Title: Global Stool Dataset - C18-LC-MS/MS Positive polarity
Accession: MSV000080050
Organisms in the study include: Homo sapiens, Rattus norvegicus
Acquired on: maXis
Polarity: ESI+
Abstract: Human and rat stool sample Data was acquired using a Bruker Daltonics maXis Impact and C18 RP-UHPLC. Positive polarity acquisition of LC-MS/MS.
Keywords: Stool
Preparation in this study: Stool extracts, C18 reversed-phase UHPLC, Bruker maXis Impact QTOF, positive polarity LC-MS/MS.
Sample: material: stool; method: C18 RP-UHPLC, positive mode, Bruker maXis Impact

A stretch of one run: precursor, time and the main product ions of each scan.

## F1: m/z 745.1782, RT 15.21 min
175.130 <16.1>
247.839 <20.6>
262.137 <15.7>
322.214 <16.8>
342.203 <15.7>
388.899 <15.7>
438.295 <22.6>
467.326 <21.1>
467.822 <19.5>
497.323 <15.7>
525.350 <25.3>
554.364 <24.4>
679.465 <16.8>
745.170 <100.0>

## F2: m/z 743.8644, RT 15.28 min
115.074 <51.4>
177.113 <55.0>
320.304 <52.1>
321.198 <50.0>
350.207 <50.0>
351.749 <100.0>
409.252 <67.9>
409.279 <52.9>
427.079 <50.7>
438.297 <80.0>
467.299 <74.3>
496.321 <62.8>
679.463 <77.9>
737.485 <73.6>

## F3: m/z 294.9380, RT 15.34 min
98.962 <11.4>
115.964 <82.1>
117.960 <100.0>
119.955 <37.3>
126.960 <11.9>
135.966 <26.9>
158.962 <14.0>
211.947 <16.0>
211.970 <14.4>
229.949 <21.1>
229.991 <11.0>
233.957 <10.6>
247.965 <13.6>
293.190 <12.5>

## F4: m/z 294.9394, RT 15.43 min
86.011 <8.2>
115.965 <100.0>
116.969 <14.0>
117.959 <87.0>
118.959 <8.7>
119.954 <21.0>
135.970 <8.5>
158.964 <8.4>
168.997 <7.9>
185.968 <8.2>
225.143 <8.3>
229.955 <11.9>
231.953 <12.6>
249.964 <10.1>

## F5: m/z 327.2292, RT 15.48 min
115.963 <11.3>
192.867 <17.0>
202.871 <12.0>
210.882 <15.3>
215.892 <11.3>
217.880 <12.2>
222.870 <21.1>
233.901 <12.1>
238.882 <14.1>
243.884 <32.1>
261.896 <12.1>
263.889 <11.8>
325.213 <25.7>
327.230 <100.0>

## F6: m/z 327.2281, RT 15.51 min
192.870 <10.5>
194.866 <11.1>
210.883 <10.8>
215.886 <33.5>
220.862 <10.0>
228.897 <22.2>
230.875 <15.0>
238.877 <15.7>
243.884 <9.9>
245.880 <12.2>
256.894 <11.7>
262.892 <11.7>
325.215 <17.7>
327.229 <100.0>

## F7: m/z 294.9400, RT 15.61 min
115.964 <100.0>
117.959 <95.1>
119.955 <40.5>
128.966 <8.8>
133.973 <9.8>
136.114 <9.3>
136.902 <9.6>
158.972 <17.4>
178.999 <11.7>
211.946 <19.0>
213.934 <9.3>
231.949 <11.1>
247.970 <19.3>
249.963 <10.4>

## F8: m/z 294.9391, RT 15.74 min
97.889 <7.7>
98.976 <7.6>
115.963 <100.0>
117.960 <56.0>
118.959 <8.8>
119.954 <19.2>
133.974 <17.4>
211.944 <8.4>
213.944 <13.8>
229.957 <33.7>
231.962 <7.9>
247.961 <13.1>
249.973 <9.7>
256.265 <7.8>

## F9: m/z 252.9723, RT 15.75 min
115.905 <12.1>
115.964 <100.0>
116.971 <11.9>
116.986 <12.8>
117.959 <45.0>
133.972 <19.5>
134.982 <10.9>
135.973 <11.6>
152.108 <11.6>
167.081 <13.4>
185.885 <11.4>
196.099 <10.3>
207.144 <10.5>
229.942 <9.9>

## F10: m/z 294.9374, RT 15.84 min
52.060 <12.1>
92.902 <15.9>
115.964 <100.0>
117.960 <79.2>
118.960 <16.9>
119.955 <22.9>
130.969 <11.7>
133.971 <24.7>
145.971 <12.4>
186.971 <12.4>
211.944 <24.1>
213.946 <19.0>
222.108 <11.6>
229.957 <19.1>

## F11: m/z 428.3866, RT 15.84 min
98.852 <8.0>
135.059 <9.1>
141.018 <7.9>
143.018 <8.6>
144.978 <9.0>
158.016 <8.4>
170.994 <10.0>
245.102 <9.3>
291.138 <9.4>
305.117 <10.4>
315.191 <9.1>
338.149 <8.4>
347.030 <7.9>
428.388 <100.0>

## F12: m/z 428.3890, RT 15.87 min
115.965 <10.3>
158.964 <10.3>
167.034 <13.2>
185.003 <12.6>
189.015 <12.2>
193.095 <9.9>
205.053 <10.4>
215.037 <10.3>
217.144 <10.3>
271.155 <11.4>
304.124 <12.2>
383.181 <11.2>
413.405 <12.8>
428.389 <100.0>
